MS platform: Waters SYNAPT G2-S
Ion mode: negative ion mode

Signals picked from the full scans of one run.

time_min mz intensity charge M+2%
0.65 333.059 1.5e4 1 -
0.69 197.808 5.5e4 - -
0.69 195.811 3.8e4 - -
0.69 199.805 2.4e4 - -
0.69 171.007 1.5e4 1 -
0.69 245.043 1.4e4 1 -
0.69 201.802 4.6e3 - -
0.71 160.842 2.6e4 1 92
0.71 164.836 7.0e3 - -
0.71 78.959 4.8e3 - -
0.72 271.004 1.8e5 1 7
0.72 433.056 4.3e4 - -
0.72 334.078 3.1e4 1 3
0.72 564.996 1.8e4 - -
0.72 79.957 1.4e4 - -
0.72 580.052 1.0e4 - -
0.72 448.112 9.7e3 1 -
0.72 181.966 9.1e3 - -
0.72 300.039 6.7e3 - -
0.72 342.047 6.1e3 - -
0.72 344.018 4.5e3 - -
0.72 595.107 4.4e3 - -
0.72 242.080 4.2e3 - -
0.72 435.053 4.0e3 - -
0.72 152.003 3.7e3 - -
0.74 377.085 7.7e5 1 30
0.74 124.008 4.6e5 1 3
0.74 466.123 3.3e5 1 6
0.74 195.051 1.8e5 1 1
0.74 286.060 1.4e5 1 4
0.74 628.175 6.2e4 1 10
0.74 166.018 5.1e4 1 4
0.74 161.046 3.9e4 - -
0.74 337.077 3.1e4 1 -
0.74 539.137 2.3e4 1 -
0.74 165.041 2.0e4 - -
0.74 425.080 1.8e4 1 -
0.74 179.056 1.8e4 - -
0.74 341.108 1.8e4 - -
0.74 196.029 1.5e4 - -
